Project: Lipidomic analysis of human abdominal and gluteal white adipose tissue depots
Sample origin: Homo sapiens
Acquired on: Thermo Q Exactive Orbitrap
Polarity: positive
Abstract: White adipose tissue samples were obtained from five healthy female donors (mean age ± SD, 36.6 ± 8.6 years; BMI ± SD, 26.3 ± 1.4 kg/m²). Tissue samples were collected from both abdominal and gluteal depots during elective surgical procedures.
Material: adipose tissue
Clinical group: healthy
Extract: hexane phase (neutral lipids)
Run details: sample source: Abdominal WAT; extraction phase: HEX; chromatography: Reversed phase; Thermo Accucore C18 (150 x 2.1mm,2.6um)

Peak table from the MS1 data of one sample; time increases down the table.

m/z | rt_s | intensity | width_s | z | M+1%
952.8921 | 1448 | 4.1e5 | 16 | 1 | 74
609.5741 | 1448 | 3.3e5 | 27 | - | -
396.3680 | 1448 | 3.1e5 | 579 | - | -
767.6976 | 1448 | 2.2e5 | 373 | - | -
585.5305 | 1448 | 1.8e5 | 29 | - | -
880.9078 | 1451 | 1.3e6 | 19 | - | -
943.7488 | 1451 | 5.4e5 | 16 | 1 | 79
923.8048 | 1451 | 5.1e5 | 21 | 1 | 78
792.7098 | 1451 | 4.7e5 | 402 | - | -
1040.9982 | 1451 | 3.4e5 | 35 | 1 | 71
1169.0434 | 1451 | 2.9e5 | 21 | 1 | 73
881.0007 | 1451 | 2.6e5 | 13 | - | -
930.8888 | 1451 | 2.0e5 | 16 | - | -
1059.8552 | 1451 | 1.9e5 | 13 | - | -
627.5409 | 1451 | 1.3e5 | 19 | - | -
1017.8846 | 1453 | 4.1e5 | 40 | 1 | 51
658.5116 | 1453 | 1.9e5 | 514 | - | -
726.6252 | 1453 | 1.8e5 | 19 | - | -
281.1752 | 1453 | 1.3e5 | 13 | - | -
841.7636 | 1456 | 4.4e5 | 16 | 1 | 51
1117.0125 | 1456 | 3.3e5 | 16 | 1 | 71
593.5513 | 1456 | 3.2e5 | 13 | - | -
563.5417 | 1456 | 2.6e5 | 13 | - | -
847.8134 | 1459 | 1.3e6 | 13 | 1 | 65
968.9029 | 1459 | 1.1e6 | 13 | 1 | 72
1183.0608 | 1459 | 8.0e5 | 29 | 1 | 80
993.8110 | 1459 | 4.3e5 | 11 | - | -
947.8429 | 1459 | 3.1e5 | 27 | 1 | 83
921.9649 | 1459 | 2.9e5 | 11 | - | -
1067.0126 | 1459 | 2.5e5 | 29 | 1 | 79
311.2584 | 1459 | 1.8e5 | 32 | - | -
558.5113 | 1459 | 1.8e5 | 519 | - | -
941.7960 | 1461 | 1.0e6 | 16 | 1 | 67
766.6941 | 1461 | 5.0e5 | 423 | - | -
1188.0162 | 1461 | 2.6e5 | 37 | - | -
1038.9427 | 1461 | 2.0e5 | 21 | - | -
425.1355 | 1461 | 1.8e5 | 192 | - | -
897.7890 | 1464 | 1.7e6 | 16 | 1 | 86
544.4590 | 1464 | 4.8e5 | 580 | - | -
1136.9895 | 1464 | 4.4e5 | 37 | - | -
517.4310 | 1464 | 4.0e5 | 569 | - | -
300.2905 | 1464 | 2.8e5 | 582 | - | -
973.8558 | 1464 | 2.3e5 | 13 | - | -
808.7414 | 1464 | 2.2e5 | 298 | - | -
674.4132 | 1464 | 1.9e5 | 516 | - | -
514.4119 | 1464 | 1.5e5 | 37 | - | -
878.8568 | 1467 | 1.3e6 | 16 | 1 | 62
1033.8405 | 1469 | 9.0e5 | 16 | 1 | 52
1162.0005 | 1469 | 8.0e5 | 24 | 1 | 88
876.8394 | 1469 | 5.1e5 | 19 | - | -
768.7090 | 1469 | 4.1e5 | 439 | - | -
838.7863 | 1469 | 3.2e5 | 112 | - | -
654.3339 | 1469 | 2.8e5 | 516 | - | -
858.7616 | 1469 | 2.7e5 | 254 | - | -
740.6781 | 1469 | 2.2e5 | 423 | - | -
1032.9559 | 1469 | 2.2e5 | 13 | - | -
1189.0188 | 1469 | 2.1e5 | 19 | - | -
760.8237 | 1469 | 2.0e5 | 16 | - | -
1101.8293 | 1469 | 1.7e5 | 13 | - | -
820.7412 | 1472 | 1.6e6 | 420 | - | -
960.9997 | 1472 | 9.5e5 | 21 | 1 | 63
821.7977 | 1472 | 8.2e5 | 13 | 1 | 51
990.9292 | 1472 | 7.5e5 | 37 | - | -
904.8726 | 1472 | 6.9e5 | 19 | 1 | 77
1105.0111 | 1472 | 6.5e5 | 29 | 1 | 99
584.5267 | 1472 | 4.2e5 | 598 | - | -
680.4824 | 1472 | 3.5e5 | 566 | - | -
1109.9665 | 1472 | 3.1e5 | 27 | 1 | 87
834.7577 | 1472 | 3.0e5 | 283 | - | -
1050.8290 | 1472 | 2.4e5 | 11 | - | -
1016.9568 | 1472 | 2.3e5 | 11 | - | -
764.6783 | 1472 | 1.9e5 | 339 | - | -
552.5086 | 1472 | 1.8e5 | 13 | - | -
1005.8848 | 1475 | 6.7e5 | 19 | 1 | 69
859.7548 | 1475 | 4.3e5 | 13 | - | -
949.8573 | 1477 | 1.4e6 | 16 | 1 | 71
975.8724 | 1477 | 4.9e5 | 21 | - | -
922.8306 | 1477 | 4.1e5 | 16 | - | -
915.7799 | 1477 | 4.1e5 | 35 | 1 | 74
640.5880 | 1477 | 2.1e5 | 535 | - | -
638.5738 | 1480 | 8.1e5 | 585 | - | -
852.8413 | 1480 | 7.2e5 | 13 | 1 | 67
1135.9827 | 1480 | 5.7e5 | 40 | - | -
866.8152 | 1480 | 2.7e5 | 54 | - | -
819.7298 | 1480 | 2.3e5 | 278 | - | -
1026.9415 | 1480 | 2.1e5 | 16 | 1 | 83
1137.9864 | 1480 | 2.1e5 | 29 | - | -
792.6721 | 1480 | 1.7e5 | 19 | - | -
385.1791 | 1480 | 1.5e5 | 24 | - | -
370.2960 | 1480 | 1.5e5 | 32 | - | -
670.5621 | 1480 | 1.4e5 | 13 | - | -
252.1894 | 1480 | 1.4e5 | 503 | - | -
1131.0274 | 1483 | 1.4e6 | 45 | 1 | 79
794.7253 | 1483 | 1.1e6 | 581 | 1 | 52
821.7445 | 1483 | 1.0e6 | 394 | - | -
862.7883 | 1483 | 5.4e5 | 312 | - | -
661.6139 | 1483 | 3.6e5 | 21 | - | -
403.2338 | 1483 | 3.0e5 | 561 | - | -
810.7551 | 1483 | 2.6e5 | 148 | - | -
844.7417 | 1483 | 2.5e5 | 283 | - | -
865.7703 | 1483 | 2.2e5 | 498 | - | -
489.3996 | 1483 | 2.1e5 | 551 | - | -
1007.8298 | 1485 | 1.3e6 | 21 | 1 | 71
997.7985 | 1485 | 4.7e5 | 13 | 1 | 50
1024.8184 | 1485 | 3.8e5 | 16 | 1 | 53
1006.9393 | 1485 | 3.8e5 | 13 | 1 | 63
1075.8099 | 1485 | 3.7e5 | 16 | 1 | 65
635.5981 | 1485 | 3.6e5 | 16 | - | -
883.8101 | 1485 | 2.9e5 | 11 | - | -
837.7754 | 1485 | 2.8e5 | 325 | - | -
738.6622 | 1485 | 2.2e5 | 383 | - | -
836.7344 | 1485 | 1.5e5 | 40 | - | -
605.5524 | 1488 | 7.1e5 | 16 | 1 | 41
633.5827 | 1488 | 6.6e5 | 13 | - | -
365.1064 | 1488 | 1.6e5 | 125 | - | -
549.4149 | 1488 | 1.4e5 | 24 | - | -
1185.0772 | 1491 | 4.4e5 | 46 | - | -
572.4899 | 1491 | 1.4e5 | 495 | - | -
895.8119 | 1493 | 8.6e5 | 16 | 1 | 70
1171.0581 | 1493 | 3.4e5 | 19 | 1 | 72
586.5427 | 1493 | 2.8e5 | 569 | - | -
612.5581 | 1496 | 1.1e6 | 593 | 1 | 43
995.8416 | 1496 | 6.0e5 | 13 | 1 | 60
610.5424 | 1496 | 4.9e5 | 601 | - | -
903.7471 | 1496 | 1.2e5 | 19 | - | -
1019.8995 | 1499 | 1.6e6 | 14 | 1 | 73
1006.8882 | 1499 | 4.8e5 | 16 | - | -
1069.0284 | 1499 | 4.5e5 | 16 | 1 | 99
1040.9607 | 1499 | 4.3e5 | 19 | 1 | 80
1186.0810 | 1499 | 3.8e5 | 40 | 1 | 47
619.6035 | 1499 | 2.6e5 | 24 | - | -
1091.0124 | 1499 | 2.1e5 | 11 | - | -
958.9208 | 1499 | 2.1e5 | 11 | - | -
1035.8729 | 1499 | 2.1e5 | 11 | - | -
1190.0300 | 1499 | 1.8e5 | 32 | - | -
951.8313 | 1499 | 1.6e5 | 11 | - | -
516.3928 | 1501 | 1.3e5 | 11 | - | -
908.7909 | 1504 | 8.5e5 | 11 | - | -
357.1479 | 1504 | 4.4e5 | 243 | - | -
970.9166 | 1507 | 1.3e6 | 14 | 1 | 64
607.5671 | 1507 | 1.2e6 | 14 | 1 | 41
982.8118 | 1507 | 4.4e5 | 14 | - | -
975.8723 | 1507 | 3.9e5 | 16 | 1 | 54
1145.0405 | 1507 | 2.5e5 | 72 | - | -
343.1321 | 1507 | 2.1e5 | 224 | - | -
285.2432 | 1507 | 2.0e5 | 527 | - | -
439.1515 | 1507 | 1.4e5 | 115 | - | -
1159.0589 | 1510 | 1.0e6 | 22 | 1 | 82
1043.0127 | 1510 | 5.7e5 | 14 | 1 | 73
969.8258 | 1510 | 5.3e5 | 19 | 1 | 61
1164.0141 | 1510 | 5.0e5 | 22 | 1 | 71
864.8399 | 1510 | 4.5e5 | 14 | 1 | 71
869.7949 | 1510 | 2.5e5 | 14 | - | -
585.5301 | 1510 | 1.6e5 | 503 | - | -
681.4854 | 1510 | 1.5e5 | 487 | - | -
925.8184 | 1518 | 3.7e5 | 16 | - | -
702.8656 | 1518 | 2.7e5 | 162 | - | -
651.8682 | 1518 | 1.7e5 | 112 | - | -
614.5679 | 1518 | 1.3e5 | 19 | - | -
268.1996 | 1518 | 1.3e5 | 460 | - | -
285.2065 | 1518 | 1.2e5 | 38 | - | -
920.8635 | 1521 | 1.0e6 | 16 | 1 | 71
1133.0441 | 1521 | 6.9e5 | 19 | 1 | 80
949.8573 | 1521 | 4.1e5 | 22 | - | -
1137.9980 | 1521 | 3.3e5 | 24 | 1 | 99
283.2639 | 1521 | 2.7e5 | 535 | - | -
895.7147 | 1521 | 1.4e5 | 104 | - | -
479.2628 | 1521 | 1.1e5 | 38 | - | -
1020.9018 | 1523 | 1.2e6 | 16 | - | -
1028.9577 | 1523 | 3.7e5 | 22 | 1 | 94
932.9026 | 1523 | 3.5e5 | 27 | - | -
371.1635 | 1523 | 3.2e5 | 254 | - | -
1061.8696 | 1523 | 2.9e5 | 13 | 1 | 66
770.8523 | 1523 | 1.7e5 | 130 | - | -
792.6732 | 1523 | 1.2e5 | 98 | - | -
424.2036 | 1523 | 1.0e5 | 76 | - | -
977.8881 | 1526 | 1.4e6 | 13 | 1 | 63
383.2050 | 1526 | 1.4e6 | 176 | 1 | 20
312.3632 | 1526 | 5.9e5 | 590 | - | -
436.3433 | 1526 | 5.0e5 | 179 | - | -
998.9469 | 1526 | 2.3e5 | 11 | - | -
483.4100 | 1526 | 1.7e5 | 506 | - | -
626.8464 | 1526 | 1.3e5 | 85 | - | -
385.1791 | 1528 | 1.5e5 | 160 | - | -
404.3014 | 1528 | 1.1e5 | 24 | - | -
871.8103 | 1531 | 1.2e6 | 16 | 1 | 57
927.8366 | 1531 | 9.6e5 | 43 | 1 | 78
887.7881 | 1531 | 1.4e5 | 16 | - | -
493.1235 | 1531 | 1.1e5 | 55 | - | -
273.2626 | 1534 | 1.4e5 | 452 | - | -
983.8424 | 1537 | 1.8e6 | 16 | 1 | 71
1035.8631 | 1537 | 3.2e5 | 27 | 1 | 62
358.2017 | 1537 | 1.3e5 | 93 | - | -
855.7430 | 1539 | 1.2e6 | 339 | 1 | 53
909.7900 | 1539 | 1.1e6 | 235 | 1 | 56
890.8195 | 1539 | 6.1e5 | 114 | 1 | 62
864.8031 | 1539 | 5.8e5 | 203 | 1 | 61
905.7621 | 1539 | 5.8e5 | 413 | - | -
890.7820 | 1539 | 4.3e5 | 532 | - | -
851.7148 | 1539 | 3.7e5 | 312 | - | -
829.7274 | 1539 | 3.6e5 | 315 | - | -
897.7318 | 1539 | 3.6e5 | 412 | 1 | 47
877.7299 | 1539 | 3.5e5 | 354 | - | -
929.8397 | 1539 | 3.5e5 | 49 | - | -
639.5773 | 1539 | 3.3e5 | 580 | - | -
906.8885 | 1539 | 2.8e5 | 16 | - | -
870.7588 | 1539 | 2.4e5 | 243 | - | -
799.6812 | 1539 | 2.0e5 | 288 | - | -
925.8900 | 1539 | 2.0e5 | 35 | - | -
918.8125 | 1539 | 1.9e5 | 471 | - | -
845.7443 | 1539 | 1.5e5 | 44 | - | -
866.7798 | 1539 | 1.4e5 | 25 | - | -
919.8921 | 1545 | 3.6e5 | 16 | - | -
1023.8752 | 1545 | 2.1e5 | 11 | - | -
437.3470 | 1545 | 1.5e5 | 201 | - | -
442.3714 | 1545 | 1.1e5 | 16 | - | -
1007.9007 | 1548 | 1.5e6 | 16 | 1 | 74
951.8739 | 1548 | 1.4e6 | 27 | 1 | 69
1042.9767 | 1548 | 6.0e5 | 19 | - | -
1048.9359 | 1548 | 1.7e5 | 11 | - | -
948.9290 | 1550 | 6.2e5 | 25 | - | -
974.9103 | 1550 | 1.6e5 | 11 | 1 | 77
684.8051 | 1550 | 1.1e5 | 52 | - | -
282.2801 | 1553 | 1.1e5 | 30 | - | -
549.4150 | 1556 | 1.7e5 | 444 | - | -
1187.0947 | 1556 | 1.6e5 | 11 | - | -
828.8117 | 1556 | 1.4e5 | 57 | - | -
719.8564 | 1556 | 1.2e5 | 46 | - | -
854.7315 | 1559 | 5.1e5 | 328 | - | -
709.8267 | 1559 | 1.3e5 | 90 | - | -
920.9035 | 1561 | 1.8e6 | 22 | 1 | 64
957.8282 | 1561 | 4.0e5 | 25 | 1 | 66
997.8595 | 1561 | 2.8e5 | 14 | 1 | 60
916.7972 | 1561 | 1.1e5 | 19 | - | -
337.2744 | 1561 | 1.1e5 | 356 | - | -
255.1962 | 1561 | 9.1e4 | 22 | - | -
925.8582 | 1564 | 1.2e6 | 19 | 1 | 62
1123.0760 | 1567 | 1.4e5 | 16 | - | -
479.2632 | 1567 | 1.1e5 | 25 | - | -
1037.8906 | 1570 | 4.1e5 | 14 | 1 | 81
750.7956 | 1570 | 1.2e5 | 63 | - | -
1043.9801 | 1572 | 4.5e5 | 19 | 1 | 50
1047.9318 | 1572 | 2.7e5 | 19 | 1 | 55
1161.0780 | 1572 | 1.4e5 | 17 | - | -
370.2960 | 1572 | 1.4e5 | 463 | - | -
452.2353 | 1572 | 1.0e5 | 30 | - | -
442.3713 | 1575 | 1.2e5 | 390 | - | -
537.3968 | 1575 | 1.1e5 | 55 | - | -
950.9134 | 1578 | 7.8e5 | 41 | 1 | 63
955.8690 | 1578 | 3.4e5 | 39 | 1 | 73
500.3962 | 1578 | 1.1e5 | 38 | - | -
869.7008 | 1578 | 8.9e4 | 24 | - | -
894.8885 | 1581 | 3.5e5 | 19 | 1 | 72
899.8428 | 1581 | 2.8e5 | 19 | 1 | 67
431.9186 | 1581 | 1.2e5 | 85 | - | -
279.1807 | 1581 | 9.2e4 | 16 | - | -
871.7166 | 1583 | 8.6e4 | 19 | - | -
1011.8742 | 1586 | 6.0e5 | 16 | 1 | 74
300.2179 | 1586 | 9.5e4 | 27 | - | -
605.5523 | 1589 | 1.3e5 | 233 | - | -
587.5475 | 1589 | 1.2e5 | 441 | - | -
879.7444 | 1592 | 1.2e6 | 370 | - | -
1030.9766 | 1592 | 5.1e5 | 16 | 1 | 71
1035.9315 | 1592 | 1.9e5 | 13 | 1 | 79
878.7367 | 1592 | 1.8e5 | 463 | - | -
903.7473 | 1592 | 1.5e5 | 359 | - | -
614.5692 | 1592 | 1.2e5 | 422 | - | -
828.8123 | 1592 | 1.1e5 | 14 | - | -
946.9195 | 1594 | 1.7e5 | 11 | - | -
826.7007 | 1594 | 1.5e5 | 330 | - | -
736.6114 | 1594 | 1.2e5 | 55 | - | -
604.7921 | 1594 | 9.0e4 | 11 | - | -
974.9506 | 1597 | 7.0e5 | 16 | 1 | 68
979.9057 | 1597 | 4.5e5 | 19 | 1 | 69
758.2238 | 1597 | 2.5e5 | 564 | - | -
270.2800 | 1597 | 2.0e5 | 401 | - | -
760.2228 | 1597 | 1.5e5 | 433 | - | -
642.5337 | 1597 | 1.1e5 | 263 | - | -
536.1674 | 1600 | 1.6e5 | 417 | - | -
969.8852 | 1602 | 8.6e5 | 22 | 1 | 67
422.3276 | 1602 | 1.9e5 | 335 | - | -
855.8322 | 1605 | 7.5e5 | 16 | 1 | 66
611.1869 | 1605 | 2.2e5 | 527 | - | -
261.1114 | 1605 | 9.8e4 | 16 | - | -
1004.9609 | 1608 | 1.3e6 | 14 | 1 | 70
948.9346 | 1608 | 9.2e5 | 14 | 1 | 64
953.8895 | 1608 | 5.7e5 | 14 | 1 | 67
1009.9163 | 1608 | 5.1e5 | 14 | 1 | 64
1151.1077 | 1608 | 2.6e5 | 16 | 1 | 85
281.2120 | 1608 | 1.1e5 | 371 | - | -
798.7491 | 1608 | 1.0e5 | 30 | - | -
1044.9926 | 1611 | 1.6e6 | 13 | 1 | 73
1049.9479 | 1611 | 5.6e5 | 13 | 1 | 70
277.1290 | 1611 | 2.3e5 | 572 | - | -
868.8519 | 1611 | 1.8e5 | 13 | 1 | 71
852.7172 | 1611 | 1.7e5 | 301 | - | -
686.2037 | 1611 | 1.7e5 | 490 | - | -
772.2759 | 1611 | 1.4e5 | 406 | 1 | 74
929.8384 | 1611 | 1.1e5 | 36 | - | -
926.8184 | 1611 | 1.0e5 | 81 | - | -
663.4556 | 1613 | 8.5e5 | 590 | 1 | 45
482.4067 | 1613 | 5.8e5 | 582 | - | -
624.2381 | 1613 | 4.6e5 | 516 | - | -
698.2571 | 1613 | 3.9e5 | 514 | 1 | 67
684.2049 | 1613 | 3.6e5 | 540 | - | -
825.6972 | 1613 | 3.2e5 | 346 | - | -
1071.0085 | 1613 | 2.9e5 | 13 | 1 | 77
647.4609 | 1613 | 2.2e5 | 495 | - | -
612.1846 | 1613 | 1.4e5 | 436 | - | -
548.5057 | 1616 | 8.5e5 | 417 | - | -
1125.0932 | 1616 | 2.1e5 | 14 | 1 | 91
300.2028 | 1616 | 9.7e4 | 84 | - | -
861.7768 | 1616 | 9.2e4 | 57 | - | -
978.9449 | 1619 | 3.2e5 | 33 | 1 | 69
565.5689 | 1619 | 2.0e5 | 370 | - | -
600.4693 | 1619 | 1.9e5 | 548 | - | -
257.1907 | 1619 | 1.9e5 | 436 | - | -
376.2705 | 1619 | 1.7e5 | 492 | - | -
537.5376 | 1619 | 1.5e5 | 343 | - | -
459.3036 | 1619 | 1.3e5 | 306 | - | -
521.4583 | 1619 | 1.1e5 | 131 | - | -
935.8081 | 1619 | 1.1e5 | 118 | - | -
255.1962 | 1619 | 1.1e5 | 116 | - | -
340.2939 | 1619 | 1.0e5 | 313 | - | -
388.2553 | 1619 | 9.6e4 | 68 | - | -
356.2896 | 1619 | 9.6e4 | 27 | - | -
291.8724 | 1619 | 9.6e4 | 91 | - | -
699.5986 | 1619 | 8.9e4 | 22 | - | -
284.2956 | 1622 | 4.6e5 | 519 | - | -
512.4173 | 1622 | 3.8e5 | 527 | - | -
610.1861 | 1622 | 3.8e5 | 516 | - | -
685.2056 | 1622 | 2.3e5 | 529 | - | -
922.9192 | 1622 | 2.1e5 | 11 | - | -
263.0823 | 1622 | 1.3e5 | 235 | - | -
1023.9322 | 1624 | 1.1e6 | 14 | 1 | 67
1059.0084 | 1627 | 3.4e5 | 11 | 1 | 72
337.2169 | 1627 | 9.3e4 | 19 | - | -
363.1727 | 1627 | 9.0e4 | 99 | - | -
827.7121 | 1630 | 5.4e5 | 407 | 1 | 53
433.3326 | 1630 | 2.1e5 | 498 | - | -
312.3269 | 1630 | 1.6e5 | 468 | - | -
896.7739 | 1630 | 1.3e5 | 65 | - | -
336.3116 | 1630 | 1.3e5 | 420 | - | -
892.8352 | 1630 | 1.1e5 | 86 | - | -
867.7438 | 1630 | 1.1e5 | 81 | - | -
702.5385 | 1630 | 1.0e5 | 243 | - | -
333.3008 | 1630 | 9.6e4 | 92 | - | -
655.5726 | 1630 | 9.2e4 | 70 | - | -
518.4074 | 1630 | 8.9e4 | 38 | - | -
363.3115 | 1630 | 8.8e4 | 54 | - | -
853.7281 | 1632 | 9.2e5 | 399 | - | -
839.8374 | 1632 | 2.2e5 | 11 | - | -
801.6965 | 1632 | 1.5e5 | 341 | - | -
835.7625 | 1632 | 1.4e5 | 144 | - | -
329.0059 | 1635 | 1.6e6 | 506 | - | -
251.0475 | 1635 | 7.9e5 | 516 | - | -
272.2591 | 1635 | 7.0e5 | 582 | - | -
447.3481 | 1635 | 3.5e5 | 500 | - | -
251.0009 | 1635 | 3.2e5 | 471 | - | -
256.2642 | 1635 | 2.0e5 | 487 | - | -
261.2221 | 1635 | 1.0e5 | 112 | - | -
285.2989 | 1635 | 1.0e5 | 268 | - | -
550.2195 | 1635 | 1.0e5 | 102 | - | -
282.2800 | 1635 | 1.0e5 | 134 | - | -
992.9608 | 1638 | 6.3e5 | 21 | 1 | 72
1032.9926 | 1638 | 3.8e5 | 16 | 1 | 71
997.9168 | 1638 | 2.3e5 | 19 | 1 | 76
390.3228 | 1638 | 1.0e5 | 205 | - | -
1179.1403 | 1638 | 1.0e5 | 11 | - | -
741.6823 | 1638 | 9.0e4 | 46 | - | -
332.8407 | 1638 | 8.8e4 | 27 | - | -
684.5791 | 1638 | 8.5e4 | 24 | - | -
388.3434 | 1640 | 1.6e5 | 447 | - | -
859.7741 | 1640 | 1.1e5 | 139 | - | -
334.8378 | 1640 | 9.0e4 | 16 | - | -
1073.0242 | 1643 | 5.3e5 | 16 | 1 | 74
424.3645 | 1643 | 3.7e5 | 595 | - | -
328.0823 | 1643 | 3.5e5 | 503 | - | -
1077.9802 | 1643 | 2.0e5 | 11 | - | -
1153.1244 | 1643 | 1.5e5 | 21 | 1 | 96
268.2125 | 1643 | 1.5e5 | 457 | - | -
319.2852 | 1643 | 1.1e5 | 406 | - | -
576.5087 | 1643 | 8.9e4 | 40 | - | -
475.3112 | 1646 | 1.2e5 | 303 | - | -
300.2178 | 1646 | 1.1e5 | 32 | - | -
556.4949 | 1646 | 8.0e4 | 19 | - | -
418.2447 | 1651 | 1.3e6 | 590 | - | -
251.1860 | 1651 | 9.7e5 | 598 | - | -
1047.0080 | 1651 | 6.4e5 | 13 | 1 | 80
438.3803 | 1651 | 5.8e5 | 574 | - | -
328.0123 | 1651 | 1.9e5 | 460 | - | -
425.3660 | 1651 | 1.3e5 | 431 | - | -
284.9620 | 1654 | 3.7e5 | 379 | - | -
549.5094 | 1654 | 3.3e5 | 414 | - | -
1051.9634 | 1654 | 2.4e5 | 11 | 1 | 87
363.2537 | 1654 | 1.6e5 | 444 | - | -
315.2539 | 1654 | 1.4e5 | 403 | - | -
337.2169 | 1654 | 1.0e5 | 48 | - | -
894.8082 | 1654 | 1.0e5 | 32 | - | -
255.2326 | 1656 | 2.5e5 | 566 | - | -
